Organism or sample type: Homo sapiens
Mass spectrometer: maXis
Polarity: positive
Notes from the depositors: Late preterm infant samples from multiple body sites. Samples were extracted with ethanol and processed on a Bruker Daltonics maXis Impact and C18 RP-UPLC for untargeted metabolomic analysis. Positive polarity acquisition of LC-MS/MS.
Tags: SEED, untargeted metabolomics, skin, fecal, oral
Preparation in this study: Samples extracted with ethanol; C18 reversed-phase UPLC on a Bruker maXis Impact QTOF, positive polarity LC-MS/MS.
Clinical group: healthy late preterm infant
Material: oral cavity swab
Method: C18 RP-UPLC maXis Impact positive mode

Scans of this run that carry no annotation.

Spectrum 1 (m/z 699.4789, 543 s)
115.0761 | 1 / 117.0910 | 4 / 157.1049 | 2 / 175.1340 | 4 / 186.1252 | 2 / 233.1740 | 1 / 313.1998 | 2 / 331.2085 | 1 / 371.2354 | 1 / 389.2520 | 2 / 447.2931 | 3 / 505.3369 | 4 / 506.3368 | 1 / 563.3774 | 3 / 621.4197 | 3 / 679.4591 | 2 / 696.4633 | 1 / 699.4785 | 100

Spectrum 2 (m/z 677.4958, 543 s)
87.0443 | 6 / 99.0797 | 4 / 108.0867 | 8 / 115.0761 | 5 / 117.0910 | 9 / 137.1063 | 3 / 157.1223 | 4 / 175.1333 | 7 / 233.1755 | 3 / 337.1047 | 52 / 338.1090 | 8 / 365.1364 | 100 / 366.1392 | 20 / 675.4843 | 2

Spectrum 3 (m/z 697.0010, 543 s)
117.0909 | 23 / 157.1039 | 14 / 175.1332 | 31 / 186.1255 | 14 / 233.1763 | 14 / 313.1984 | 13 / 331.2109 | 12 / 389.2517 | 21 / 437.2145 | 11 / 447.2919 | 29 / 505.3402 | 29 / 506.3455 | 12 / 563.3741 | 19 / 621.4169 | 13 / 679.4600 | 15 / 693.4568 | 100 / 694.4564 | 67 / 695.4594 | 27

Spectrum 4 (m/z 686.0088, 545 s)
87.0452 | 18 / 99.0808 | 31 / 115.0758 | 100 / 117.0912 | 91 / 157.1215 | 32 / 175.1334 | 58 / 186.1252 | 21 / 227.1292 | 17 / 233.1744 | 26 / 313.1948 | 29 / 331.2128 | 22 / 389.2522 | 62 / 445.2765 | 31 / 447.2938 | 66 / 505.3357 | 50 / 563.3792 | 45 / 621.4173 | 34 / 679.4606 | 30

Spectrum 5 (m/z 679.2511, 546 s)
87.0445 | 2 / 108.0865 | 3 / 115.0759 | 2 / 117.0904 | 3 / 157.1220 | 2 / 337.1053 | 46 / 338.1088 | 10 / 365.1362 | 100 / 366.1403 | 22 / 367.1425 | 2 / 677.4493 | 6

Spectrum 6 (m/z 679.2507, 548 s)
337.1045 | 49 / 338.1104 | 8 / 365.1357 | 100 / 366.1396 | 24 / 367.1417 | 3 / 677.4461 | 7

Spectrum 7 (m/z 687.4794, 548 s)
115.0758 | 100 / 117.0913 | 24 / 157.1214 | 10 / 173.1165 | 14 / 175.1339 | 11 / 233.1744 | 11 / 311.1808 | 14 / 387.2371 | 27 / 389.2456 | 11 / 445.2815 | 17 / 503.3202 | 19 / 561.3661 | 15 / 684.4529 | 36 / 684.9613 | 34 / 685.3222 | 20 / 685.4617 | 19 / 685.8243 | 16 / 687.4852 | 16

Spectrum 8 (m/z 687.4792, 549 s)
97.0652 | 7 / 99.0792 | 6 / 115.0759 | 58 / 117.0914 | 10 / 141.1679 | 6 / 157.1224 | 7 / 369.2286 | 6 / 387.2392 | 15 / 445.2803 | 15 / 503.3208 | 9 / 561.3629 | 9 / 684.4542 | 100 / 684.9556 | 55 / 685.3204 | 26 / 685.4578 | 44 / 685.8242 | 35 / 685.9543 | 9 / 687.4726 | 13

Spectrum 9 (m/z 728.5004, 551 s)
117.0915 | 5 / 157.1050 | 2 / 157.1221 | 2 / 175.1342 | 5 / 186.1256 | 2 / 233.1732 | 2 / 313.2025 | 2 / 331.2108 | 2 / 389.2534 | 3 / 447.2914 | 4 / 505.3369 | 3 / 563.3743 | 3 / 621.4156 | 3 / 679.4548 | 2 / 724.9720 | 11 / 725.4738 | 12 / 725.9703 | 3 / 728.4997 | 100

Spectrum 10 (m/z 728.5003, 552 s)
115.0745 | 1 / 117.0911 | 6 / 157.1055 | 1 / 175.1330 | 3 / 186.1249 | 4 / 233.1772 | 2 / 313.1975 | 2 / 389.2496 | 4 / 447.2930 | 3 / 505.3346 | 3 / 506.3342 | 1 / 563.3751 | 2 / 621.4196 | 2 / 679.4615 | 2 / 724.9683 | 5 / 725.4749 | 4 / 725.9800 | 1 / 728.5002 | 100

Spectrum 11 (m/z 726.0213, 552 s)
117.0910 | 37 / 157.1042 | 12 / 157.1220 | 18 / 175.1336 | 27 / 186.1239 | 24 / 233.1755 | 17 / 313.1976 | 8 / 331.2107 | 10 / 389.2504 | 27 / 447.2922 | 27 / 505.3321 | 21 / 563.3775 | 20 / 621.4251 | 15 / 679.4628 | 13 / 723.3939 | 30 / 723.4813 | 50 / 724.3975 | 15 / 724.4721 | 100

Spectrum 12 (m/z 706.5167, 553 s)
87.0445 | 17 / 99.0805 | 7 / 108.0861 | 21 / 115.0755 | 7 / 117.0916 | 23 / 137.1067 | 8 / 157.1221 | 11 / 166.1283 | 4 / 175.1327 | 23 / 184.0748 | 7 / 233.1760 | 6 / 365.1359 | 100 / 366.1414 | 17 / 651.3365 | 10 / 702.9570 | 19 / 703.4606 | 19 / 703.5283 | 6 / 703.9556 | 7

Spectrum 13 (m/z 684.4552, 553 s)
87.0441 | 7 / 115.0757 | 3 / 295.0091 | 4 / 337.1024 | 4 / 338.1098 | 4 / 339.1153 | 2 / 365.1351 | 4 / 366.1377 | 8 / 367.1451 | 6 / 563.3737 | 3 / 621.4210 | 3 / 661.4518 | 3 / 661.9484 | 3 / 679.4611 | 2 / 680.9427 | 13 / 681.4467 | 11 / 681.9388 | 3 / 684.4551 | 100

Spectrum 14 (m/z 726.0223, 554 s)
115.0765 | 25 / 117.0914 | 88 / 157.1044 | 37 / 157.1204 | 27 / 175.1330 | 85 / 186.1236 | 36 / 233.1753 | 59 / 313.1984 | 32 / 389.2511 | 55 / 447.2957 | 84 / 505.3361 | 58 / 563.3761 | 52 / 621.4194 | 48 / 679.4628 | 55 / 723.3926 | 77 / 723.4811 | 86 / 724.4009 | 43 / 724.4709 | 100

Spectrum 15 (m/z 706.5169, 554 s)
87.0450 | 19 / 99.0812 | 13 / 108.0860 | 24 / 115.0751 | 13 / 117.0907 | 26 / 137.1071 | 9 / 157.1234 | 11 / 166.1285 | 7 / 175.1334 | 23 / 184.0729 | 6 / 233.1748 | 10 / 333.0386 | 7 / 365.1363 | 100 / 366.1394 | 17 / 702.9551 | 11 / 703.4580 | 14 / 703.5313 | 7 / 703.9564 | 4

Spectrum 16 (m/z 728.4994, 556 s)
115.0765 | 1 / 117.0914 | 4 / 157.1030 | 2 / 157.1228 | 1 / 175.1332 | 3 / 186.1242 | 3 / 233.1773 | 2 / 313.1966 | 1 / 331.2074 | 2 / 337.1044 | 3 / 389.2516 | 3 / 447.2935 | 4 / 505.3350 | 4 / 563.3766 | 3 / 621.4195 | 3 / 679.4612 | 2 / 725.4742 | 1 / 728.4987 | 100

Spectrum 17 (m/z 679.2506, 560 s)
337.1046 | 49 / 338.1094 | 8 / 365.1367 | 100 / 366.1400 | 21 / 367.1428 | 3 / 677.4713 | 2

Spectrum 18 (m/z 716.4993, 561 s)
115.0750 | 20 / 117.0908 | 6 / 157.1237 | 3 / 173.1167 | 3 / 175.1331 | 3 / 233.1761 | 3 / 311.1852 | 4 / 369.2263 | 3 / 387.2348 | 7 / 423.2021 | 4 / 445.2768 | 5 / 503.3182 | 4 / 561.3600 | 4 / 679.4594 | 3 / 713.4760 | 100 / 713.9784 | 94 / 714.4780 | 46 / 714.9805 | 16

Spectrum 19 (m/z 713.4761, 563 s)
87.0449 | 4 / 115.0762 | 5 / 117.0920 | 3 / 175.1341 | 2 / 200.1213 | 2 / 203.1244 | 2 / 280.2712 | 2 / 341.1946 | 2 / 447.2910 | 2 / 505.3359 | 2 / 563.3762 | 2 / 621.4202 | 2 / 679.4625 | 2 / 690.4743 | 3 / 690.9786 | 2 / 710.4678 | 5 / 711.4998 | 2 / 713.4772 | 100

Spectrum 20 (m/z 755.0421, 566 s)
99.0802 | 28 / 115.0754 | 29 / 117.0914 | 100 / 157.1040 | 42 / 157.1219 | 34 / 175.1339 | 75 / 186.1253 | 54 / 233.1756 | 63 / 313.1988 | 37 / 331.2108 | 30 / 389.2527 | 72 / 447.2929 | 81 / 505.3346 | 83 / 563.3793 | 67 / 621.4169 | 60 / 679.4584 | 45 / 737.5029 | 31 / 753.4915 | 51

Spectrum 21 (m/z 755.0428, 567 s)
99.0815 | 36 / 115.0750 | 30 / 117.0914 | 93 / 157.1034 | 41 / 175.1338 | 78 / 186.1255 | 61 / 233.1748 | 55 / 313.1976 | 28 / 331.2083 | 30 / 389.2506 | 82 / 447.2923 | 100 / 505.3352 | 76 / 506.3350 | 28 / 563.3759 | 70 / 621.4196 | 55 / 679.4624 | 53 / 737.5037 | 47 / 753.4938 | 41

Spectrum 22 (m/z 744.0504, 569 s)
99.0809 | 25 / 115.0758 | 79 / 117.0914 | 100 / 157.1039 | 25 / 157.1226 | 35 / 175.1337 | 70 / 233.1746 | 44 / 313.1993 | 26 / 387.2375 | 24 / 389.2508 | 72 / 445.2748 | 26 / 447.2936 | 70 / 503.3177 | 24 / 505.3362 | 71 / 563.3746 | 54 / 621.4194 | 40 / 679.4584 | 38 / 737.5013 | 31

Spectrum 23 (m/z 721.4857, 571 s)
87.0450 | 6 / 101.0610 | 3 / 109.0985 | 3 / 117.0918 | 7 / 175.1316 | 3 / 184.0727 | 5 / 211.0977 | 6 / 227.1308 | 6 / 437.2157 | 10 / 533.3842 | 10 / 534.3850 | 3 / 577.5145 | 5 / 701.5013 | 3 / 718.4318 | 3 / 718.5137 | 7 / 718.5516 | 7 / 719.4966 | 13 / 721.4875 | 100

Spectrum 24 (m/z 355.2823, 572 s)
354.3785 | 14 / 354.4121 | 29 / 355.2825 | 100 / 355.3745 | 5 / 355.4143 | 7

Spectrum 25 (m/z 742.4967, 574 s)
87.0445 | 6 / 99.0791 | 3 / 115.0752 | 4 / 117.0925 | 4 / 157.1228 | 2 / 175.1324 | 3 / 184.0730 | 2 / 203.1277 | 3 / 233.1754 | 2 / 417.2481 | 3 / 447.2939 | 3 / 563.3699 | 3 / 679.4539 | 3 / 719.4923 | 2 / 719.9977 | 2 / 737.4998 | 3 / 739.5720 | 2 / 742.4963 | 100

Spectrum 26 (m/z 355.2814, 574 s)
284.2949 | 13 / 300.2904 | 5 / 355.2816 | 100

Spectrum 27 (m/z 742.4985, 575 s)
87.0449 | 6 / 99.0807 | 3 / 115.0766 | 4 / 117.0903 | 2 / 175.1348 | 2 / 184.0730 | 2 / 200.1231 | 2 / 417.2455 | 2 / 475.2863 | 2 / 533.3289 | 2 / 563.3757 | 2 / 621.4211 | 2 / 679.4576 | 2 / 719.4927 | 3 / 719.9974 | 2 / 737.5102 | 3 / 739.5589 | 2 / 742.4963 | 100

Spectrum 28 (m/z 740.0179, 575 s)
87.0450 | 100 / 99.0804 | 34 / 117.0891 | 35 / 157.1224 | 37 / 175.1324 | 44 / 200.1222 | 39 / 203.1277 | 27 / 260.2388 | 26 / 417.2472 | 35 / 475.2889 | 43 / 505.3404 | 26 / 533.3273 | 41 / 621.4293 | 27 / 679.4546 | 37 / 719.4961 | 46 / 719.9895 | 41 / 737.5491 | 81 / 738.5053 | 28

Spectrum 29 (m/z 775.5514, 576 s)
99.0811 | 28 / 115.0758 | 48 / 117.0914 | 100 / 157.1057 | 41 / 157.1216 | 45 / 175.1334 | 97 / 184.0733 | 31 / 186.1246 | 58 / 233.1753 | 49 / 313.1985 | 33 / 331.2080 | 27 / 389.2531 | 67 / 447.2940 | 89 / 505.3338 | 79 / 563.3779 | 56 / 621.4175 | 66 / 679.4633 | 50 / 737.5062 | 38

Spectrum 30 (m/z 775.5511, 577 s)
108.0865 | 21 / 115.0759 | 37 / 117.0912 | 100 / 157.1049 | 31 / 157.1223 | 34 / 175.1336 | 74 / 186.1248 | 31 / 233.1758 | 43 / 313.2000 | 25 / 331.2096 | 23 / 389.2512 | 62 / 447.2933 | 77 / 448.2968 | 22 / 505.3356 | 70 / 563.3758 | 54 / 621.4194 | 56 / 679.4598 | 40 / 737.5010 | 38

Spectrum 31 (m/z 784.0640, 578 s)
99.0807 | 28 / 115.0757 | 42 / 117.0915 | 99 / 157.1044 | 40 / 157.1223 | 46 / 175.1337 | 81 / 186.1243 | 59 / 233.1755 | 54 / 331.2086 | 36 / 389.2509 | 75 / 447.2919 | 100 / 505.3354 | 84 / 506.3373 | 27 / 563.3759 | 81 / 621.4178 | 69 / 622.4219 | 28 / 679.4633 | 67 / 737.5032 | 57

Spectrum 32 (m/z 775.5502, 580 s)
99.0809 | 25 / 115.0754 | 55 / 117.0913 | 100 / 157.1035 | 29 / 157.1225 | 39 / 175.1331 | 72 / 186.1240 | 34 / 233.1753 | 48 / 313.1978 | 26 / 331.2106 | 25 / 389.2509 | 68 / 447.2928 | 68 / 505.3353 | 69 / 563.3779 | 56 / 621.4183 | 54 / 622.4203 | 19 / 679.4582 | 44 / 737.5015 | 40

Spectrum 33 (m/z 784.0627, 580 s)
99.0805 | 31 / 115.0754 | 37 / 117.0907 | 100 / 157.1042 | 45 / 157.1230 | 37 / 175.1338 | 75 / 186.1245 | 50 / 233.1752 | 52 / 313.1998 | 26 / 331.2095 | 26 / 389.2507 | 70 / 447.2933 | 97 / 505.3337 | 81 / 563.3765 | 76 / 621.4173 | 81 / 622.4189 | 26 / 679.4615 | 74 / 737.5010 | 49

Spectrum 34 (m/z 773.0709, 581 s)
99.0807 | 28 / 115.0750 | 59 / 117.0913 | 100 / 157.1037 | 34 / 157.1223 | 41 / 175.1330 | 74 / 186.1247 | 23 / 233.1755 | 49 / 331.2095 | 27 / 387.2345 | 24 / 389.2510 | 72 / 447.2926 | 83 / 505.3336 | 66 / 563.3743 | 59 / 621.4196 | 51 / 679.4597 | 42 / 737.5017 | 32 / 771.5156 | 44

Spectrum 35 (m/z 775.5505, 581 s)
99.0809 | 27 / 115.0757 | 67 / 117.0913 | 100 / 157.1074 | 27 / 157.1218 | 44 / 175.1330 | 66 / 186.1242 | 32 / 233.1756 | 40 / 389.2516 | 73 / 445.2791 | 29 / 447.2923 | 76 / 505.3350 | 64 / 563.3785 | 65 / 621.4190 | 55 / 679.4614 | 41 / 737.5041 | 37 / 772.0195 | 37 / 772.5198 | 25

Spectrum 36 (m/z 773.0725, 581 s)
99.0806 | 28 / 115.0757 | 68 / 117.0916 | 92 / 157.1218 | 42 / 175.1331 | 62 / 233.1747 | 38 / 387.2370 | 30 / 389.2516 | 70 / 445.2766 | 28 / 447.2940 | 84 / 503.3211 | 26 / 505.3354 | 77 / 561.3611 | 23 / 563.3759 | 54 / 621.4193 | 48 / 679.4573 | 47 / 737.5031 | 42 / 771.5182 | 100

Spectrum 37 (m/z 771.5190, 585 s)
87.0448 | 6 / 115.0759 | 8 / 117.0906 | 6 / 157.1230 | 3 / 175.1335 | 5 / 200.1208 | 3 / 233.1759 | 2 / 387.2394 | 2 / 389.2534 | 3 / 417.2429 | 3 / 445.2768 | 3 / 447.2930 | 5 / 505.3360 | 3 / 563.3766 | 5 / 621.4175 | 4 / 679.4620 | 4 / 737.5016 | 4 / 771.5182 | 100

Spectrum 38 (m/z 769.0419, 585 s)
87.0449 | 100 / 99.0799 | 48 / 115.0782 | 51 / 117.0913 | 82 / 157.1239 | 64 / 175.1316 | 76 / 184.0738 | 43 / 200.1203 | 55 / 203.1277 | 38 / 233.1759 | 50 / 337.1059 | 37 / 417.2499 | 54 / 475.2889 | 30 / 533.3279 | 39 / 679.4678 | 32 / 737.5017 | 60 / 748.5105 | 33 / 767.5002 | 80

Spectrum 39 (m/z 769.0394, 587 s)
87.0434 | 100 / 99.0794 | 30 / 115.0746 | 27 / 117.0902 | 50 / 157.1218 | 29 / 175.1319 | 36 / 184.0724 | 35 / 200.1202 | 49 / 203.1280 | 27 / 229.1413 | 27 / 233.1749 | 38 / 417.2471 | 47 / 475.2812 | 26 / 591.3693 | 28 / 679.4528 | 29 / 737.5045 | 32 / 748.5111 | 31 / 767.5063 | 63

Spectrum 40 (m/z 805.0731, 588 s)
99.0817 | 32 / 115.0755 | 42 / 117.0913 | 100 / 157.1043 | 44 / 157.1221 | 41 / 175.1333 | 96 / 233.1745 | 49 / 389.2514 | 69 / 447.2925 | 86 / 505.3358 | 80 / 563.3753 | 63 / 621.4174 | 58 / 679.4608 | 58 / 737.5010 | 48 / 795.5482 | 33 / 802.8851 | 53 / 803.2213 | 83 / 803.5535 | 67

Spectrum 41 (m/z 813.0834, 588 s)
99.0806 | 36 / 117.0907 | 99 / 157.1050 | 60 / 157.1212 | 53 / 175.1330 | 79 / 186.1255 | 68 / 215.1464 | 33 / 233.1760 | 49 / 389.2504 | 85 / 447.2929 | 98 / 505.3329 | 100 / 563.3777 | 73 / 621.4195 | 76 / 622.4246 | 29 / 634.5741 | 34 / 679.4620 | 84 / 737.5034 | 56 / 795.5482 | 34

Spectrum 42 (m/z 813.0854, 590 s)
99.0810 | 27 / 115.0755 | 30 / 117.0918 | 99 / 157.1048 | 42 / 157.1219 | 35 / 175.1333 | 85 / 186.1247 | 44 / 233.1756 | 44 / 313.2000 | 29 / 389.2515 | 68 / 447.2930 | 100 / 505.3352 | 82 / 506.3395 | 25 / 563.3766 | 69 / 621.4191 | 68 / 679.4614 | 62 / 737.5002 | 54 / 795.5428 | 36

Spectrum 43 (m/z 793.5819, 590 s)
87.0453 | 32 / 99.0811 | 41 / 108.0861 | 83 / 115.0756 | 56 / 117.0909 | 99 / 118.0955 | 8 / 137.1076 | 38 / 157.1230 | 55 / 159.1381 | 10 / 166.1280 | 24 / 173.1183 | 8 / 175.1330 | 100 / 176.1355 | 12 / 233.1749 | 46 / 291.2150 | 13 / 309.2277 | 9 / 327.2516 | 8 / 367.2693 | 13

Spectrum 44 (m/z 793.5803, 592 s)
87.0442 | 39 / 99.0811 | 38 / 101.0967 | 12 / 108.0866 | 71 / 115.0755 | 58 / 117.0917 | 100 / 137.1074 | 32 / 157.1231 | 47 / 159.1397 | 7 / 166.1276 | 21 / 175.1332 | 89 / 176.1354 | 10 / 233.1761 | 45 / 291.2180 | 16 / 309.2257 | 11 / 349.2568 | 8 / 367.2704 | 14 / 425.3111 | 13

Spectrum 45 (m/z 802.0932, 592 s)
99.0808 | 27 / 115.0757 | 52 / 117.0912 | 100 / 157.1041 | 26 / 157.1224 | 45 / 175.1334 | 78 / 186.1238 | 32 / 233.1754 | 53 / 389.2510 | 72 / 445.2791 | 23 / 447.2934 | 84 / 505.3356 | 73 / 563.3771 | 69 / 621.4196 | 61 / 679.4626 | 52 / 737.5050 | 47 / 795.5414 | 28 / 800.5393 | 41

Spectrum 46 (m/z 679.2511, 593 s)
337.1056 | 44 / 338.1088 | 9 / 365.1364 | 100 / 366.1397 | 22 / 367.1427 | 2 / 677.4836 | 3

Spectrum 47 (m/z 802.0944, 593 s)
99.0806 | 23 / 115.0759 | 51 / 117.0910 | 84 / 157.1059 | 29 / 157.1214 | 37 / 175.1331 | 63 / 186.1251 | 32 / 233.1752 | 40 / 331.2099 | 23 / 389.2510 | 59 / 447.2929 | 70 / 505.3340 | 61 / 563.3768 | 56 / 621.4196 | 51 / 679.4614 | 45 / 737.5034 | 38 / 795.5416 | 29 / 800.5385 | 100

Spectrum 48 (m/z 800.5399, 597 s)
87.0443 | 12 / 99.0810 | 6 / 115.0755 | 8 / 117.0917 | 13 / 157.1217 | 7 / 175.1332 | 12 / 200.1229 | 4 / 233.1754 | 6 / 313.1977 | 4 / 389.2523 | 9 / 447.2946 | 10 / 505.3362 | 7 / 563.3731 | 10 / 621.4193 | 7 / 679.4597 | 8 / 737.5009 | 9 / 795.5529 | 5 / 800.5388 | 100

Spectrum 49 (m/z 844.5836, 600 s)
117.0909 | 6 / 157.1037 | 3 / 157.1230 | 4 / 175.1325 | 5 / 186.1249 | 5 / 215.1458 | 3 / 233.1747 | 3 / 389.2512 | 5 / 447.2931 | 6 / 505.3359 | 8 / 506.3344 | 2 / 563.3751 | 6 / 621.4161 | 6 / 679.4583 | 5 / 737.5045 | 5 / 795.5413 | 4 / 842.5909 | 3 / 844.5834 | 100

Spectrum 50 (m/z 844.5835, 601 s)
99.0803 | 3 / 115.0750 | 2 / 117.0915 | 6 / 157.1043 | 4 / 175.1335 | 5 / 186.1252 | 3 / 233.1746 | 2 / 389.2525 | 6 / 447.2936 | 6 / 505.3338 | 6 / 563.3794 | 6 / 564.3796 | 3 / 621.4175 | 6 / 622.4195 | 2 / 679.4604 | 5 / 737.4997 | 5 / 795.5430 | 4 / 844.5831 | 100

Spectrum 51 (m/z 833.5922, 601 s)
99.0807 | 35 / 115.0758 | 53 / 117.0913 | 100 / 157.1037 | 39 / 157.1221 | 40 / 175.1329 | 82 / 186.1243 | 33 / 233.1751 | 53 / 389.2518 | 60 / 447.2928 | 73 / 448.2975 | 25 / 505.3340 | 58 / 563.3774 | 63 / 621.4191 | 58 / 622.4252 | 25 / 679.4591 | 56 / 737.4991 | 45 / 795.5436 | 32

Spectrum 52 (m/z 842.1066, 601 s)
115.0759 | 42 / 117.0913 | 81 / 157.1061 | 29 / 157.1227 | 50 / 175.1343 | 94 / 186.1253 | 53 / 233.1732 | 44 / 291.2176 | 31 / 389.2516 | 71 / 447.2916 | 100 / 505.3339 | 83 / 506.3362 | 28 / 563.3761 | 71 / 621.4188 | 82 / 622.4230 | 29 / 679.4599 | 81 / 737.5021 | 59 / 795.5453 | 45

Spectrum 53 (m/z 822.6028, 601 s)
87.0443 | 30 / 97.0651 | 10 / 99.0809 | 28 / 101.0965 | 9 / 108.0867 | 83 / 115.0754 | 34 / 117.0913 | 96 / 137.1070 | 38 / 157.1233 | 51 / 166.1283 | 24 / 173.1183 | 13 / 175.1332 | 100 / 176.1391 | 7 / 233.1760 | 38 / 291.2170 | 12 / 309.2248 | 9 / 367.2709 | 11 / 425.3123 | 12

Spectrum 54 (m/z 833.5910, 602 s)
99.0809 | 38 / 115.0753 | 41 / 117.0913 | 100 / 157.1054 | 28 / 157.1219 | 45 / 175.1336 | 68 / 186.1251 | 33 / 233.1751 | 56 / 331.2095 | 25 / 389.2516 | 68 / 447.2938 | 74 / 505.3343 | 66 / 563.3750 | 50 / 621.4169 | 55 / 679.4615 | 43 / 680.4634 | 21 / 737.4998 | 42 / 795.5435 | 29

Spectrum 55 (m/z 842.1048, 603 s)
115.0757 | 31 / 117.0912 | 91 / 157.1039 | 38 / 157.1223 | 46 / 175.1337 | 89 / 186.1248 | 63 / 215.1464 | 32 / 233.1753 | 52 / 389.2505 | 62 / 447.2928 | 100 / 505.3352 | 79 / 563.3753 | 94 / 621.4187 | 87 / 622.4188 | 28 / 679.4610 | 74 / 680.4637 | 29 / 737.5013 | 78 / 795.5427 | 44

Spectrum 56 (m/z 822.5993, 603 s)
87.0444 | 41 / 99.0809 | 34 / 101.0963 | 10 / 108.0865 | 88 / 115.0761 | 54 / 117.0910 | 100 / 137.1073 | 41 / 157.1221 | 51 / 159.1391 | 10 / 166.1288 | 33 / 175.1333 | 97 / 176.1360 | 10 / 233.1749 | 49 / 234.1791 | 9 / 291.2185 | 14 / 367.2684 | 15 / 425.3095 | 10 / 483.3528 | 9

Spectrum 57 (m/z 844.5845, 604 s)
99.0804 | 2 / 117.0914 | 6 / 157.1039 | 3 / 157.1215 | 2 / 175.1335 | 4 / 186.1244 | 4 / 233.1749 | 3 / 389.2509 | 5 / 447.2939 | 7 / 505.3350 | 6 / 563.3761 | 7 / 621.4182 | 6 / 622.4202 | 3 / 679.4611 | 6 / 680.4666 | 2 / 737.5030 | 4 / 795.5424 | 3 / 844.5839 | 100

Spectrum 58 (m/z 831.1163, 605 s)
99.0813 | 27 / 115.0756 | 39 / 117.0912 | 86 / 157.1053 | 30 / 157.1228 | 40 / 175.1336 | 73 / 186.1251 | 29 / 233.1745 | 38 / 331.2105 | 22 / 389.2515 | 56 / 447.2930 | 64 / 505.3348 | 60 / 563.3766 | 53 / 621.4197 | 52 / 679.4611 | 50 / 737.5027 | 42 / 795.5475 | 31 / 829.5592 | 100

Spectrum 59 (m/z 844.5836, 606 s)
115.0751 | 2 / 117.0914 | 5 / 157.1045 | 3 / 157.1219 | 2 / 175.1329 | 4 / 186.1248 | 3 / 233.1758 | 2 / 389.2516 | 5 / 447.2929 | 6 / 505.3346 | 6 / 563.3784 | 6 / 564.3817 | 2 / 621.4169 | 6 / 622.4227 | 2 / 679.4596 | 6 / 737.5028 | 5 / 795.5427 | 4 / 844.5838 | 100

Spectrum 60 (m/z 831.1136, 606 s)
99.0803 | 14 / 115.0754 | 23 / 117.0916 | 42 / 157.1044 | 14 / 157.1226 | 21 / 175.1335 | 38 / 186.1243 | 16 / 233.1754 | 23 / 389.2510 | 33 / 447.2936 | 37 / 505.3351 | 37 / 563.3768 | 28 / 621.4200 | 27 / 679.4595 | 28 / 680.4642 | 12 / 737.5044 | 24 / 795.5441 | 18 / 829.5616 | 100

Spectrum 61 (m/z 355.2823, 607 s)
354.3689 | 12 / 354.4118 | 38 / 355.2825 | 100 / 355.3790 | 7 / 355.4167 | 14

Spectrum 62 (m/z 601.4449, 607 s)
315.1581 | 3 / 317.1724 | 100 / 318.1767 | 21 / 319.1780 | 3 / 411.3625 | 52 / 412.3654 | 13 / 413.3687 | 3 / 599.4282 | 4 / 601.4431 | 30

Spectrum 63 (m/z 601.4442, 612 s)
315.1570 | 5 / 317.1726 | 100 / 318.1766 | 20 / 319.1842 | 3 / 411.3607 | 9 / 412.3632 | 3 / 599.4331 | 5 / 601.4448 | 40

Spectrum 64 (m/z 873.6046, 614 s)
99.0810 | 3 / 117.0908 | 7 / 157.1043 | 4 / 157.1215 | 4 / 175.1328 | 5 / 186.1243 | 6 / 215.1478 | 3 / 389.2517 | 6 / 447.2933 | 8 / 505.3340 | 8 / 563.3773 | 7 / 621.4199 | 8 / 679.4594 | 8 / 680.4624 | 3 / 737.5051 | 5 / 795.5481 | 4 / 853.5900 | 3 / 873.6051 | 100

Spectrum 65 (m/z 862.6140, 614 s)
99.0809 | 30 / 115.0759 | 51 / 117.0914 | 100 / 157.1066 | 28 / 157.1216 | 47 / 175.1336 | 98 / 186.1245 | 29 / 233.1751 | 66 / 389.2508 | 43 / 447.2933 | 74 / 505.3338 | 51 / 563.3765 | 55 / 621.4197 | 46 / 679.4578 | 45 / 737.5065 | 40 / 795.5426 | 27 / 859.0865 | 25 / 859.5803 | 22

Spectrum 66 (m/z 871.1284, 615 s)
99.0801 | 43 / 115.0754 | 39 / 117.0917 | 96 / 157.1048 | 46 / 157.1222 | 51 / 175.1334 | 100 / 186.1248 | 59 / 233.1761 | 63 / 389.2504 | 66 / 447.2925 | 97 / 505.3347 | 91 / 563.3760 | 74 / 621.4193 | 95 / 622.4224 | 35 / 679.4584 | 97 / 737.5029 | 64 / 795.5453 | 60 / 853.5887 | 40

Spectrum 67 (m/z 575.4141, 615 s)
87.0439 | 33 / 99.0800 | 22 / 108.0861 | 51 / 115.0758 | 34 / 117.0910 | 49 / 137.1075 | 19 / 157.1225 | 42 / 166.1302 | 14 / 175.1326 | 29 / 195.1492 | 19 / 233.1752 | 20 / 337.1053 | 15 / 389.2505 | 27 / 447.2944 | 42 / 448.2986 | 13 / 505.3395 | 31 / 563.3818 | 18 / 575.4166 | 100

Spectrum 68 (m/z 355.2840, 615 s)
109.1008 | 8 / 130.1595 | 4 / 355.2826 | 100

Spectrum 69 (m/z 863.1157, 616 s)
99.0807 | 34 / 108.0859 | 20 / 115.0756 | 52 / 117.0912 | 100 / 157.1049 | 24 / 157.1225 | 44 / 175.1336 | 86 / 186.1253 | 28 / 233.1752 | 50 / 389.2516 | 52 / 447.2934 | 62 / 505.3354 | 47 / 563.3753 | 40 / 621.4199 | 53 / 679.4614 | 44 / 737.5006 | 38 / 795.5442 | 27 / 853.5843 | 21

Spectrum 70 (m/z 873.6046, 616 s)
99.0804 | 4 / 117.0911 | 6 / 157.1038 | 4 / 157.1217 | 5 / 175.1327 | 5 / 186.1240 | 5 / 233.1761 | 3 / 389.2511 | 5 / 447.2926 | 7 / 505.3334 | 7 / 563.3763 | 6 / 621.4183 | 7 / 679.4590 | 8 / 680.4644 | 3 / 737.5042 | 6 / 795.5438 | 4 / 853.5867 | 3 / 873.6049 | 100

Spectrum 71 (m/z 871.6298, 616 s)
99.0809 | 43 / 115.0759 | 43 / 117.0914 | 100 / 157.1056 | 38 / 157.1216 | 50 / 175.1327 | 99 / 186.1247 | 52 / 233.1746 | 54 / 389.2515 | 69 / 447.2919 | 93 / 505.3339 | 72 / 563.3754 | 83 / 621.4186 | 98 / 679.4603 | 80 / 737.5023 | 68 / 738.5028 | 35 / 795.5445 | 51 / 853.5851 | 36

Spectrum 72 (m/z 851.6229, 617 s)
87.0444 | 41 / 99.0802 | 27 / 101.0957 | 10 / 108.0864 | 66 / 115.0759 | 45 / 117.0913 | 100 / 118.0947 | 9 / 137.1074 | 33 / 157.1227 | 44 / 159.1379 | 9 / 166.1289 | 23 / 175.1330 | 90 / 204.1550 | 10 / 233.1747 | 46 / 291.2176 | 16 / 309.2296 | 10 / 355.2847 | 9 / 425.3121 | 10

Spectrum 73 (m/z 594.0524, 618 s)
174.0707 | 40 / 203.0932 | 27 / 207.0166 | 19 / 209.0300 | 24 / 232.1156 | 18 / 247.0464 | 22 / 249.0637 | 41 / 261.1348 | 22 / 307.1044 | 22 / 365.1453 | 22 / 423.1898 | 23 / 447.2946 | 19 / 505.3388 | 21 / 539.2706 | 18 / 563.3773 | 19 / 590.4045 | 29 / 590.7374 | 100 / 591.0701 | 51

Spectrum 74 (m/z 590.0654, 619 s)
155.0795 | 7 / 174.0729 | 19 / 203.0944 | 9 / 209.0317 | 7 / 232.1144 | 11 / 247.0468 | 7 / 249.0622 | 12 / 261.1357 | 8 / 305.1711 | 10 / 307.1049 | 5 / 333.2029 | 7 / 365.1469 | 5 / 389.2525 | 9 / 447.2928 | 9 / 481.2305 | 5 / 505.3352 | 8 / 563.3742 | 6 / 590.0683 | 100
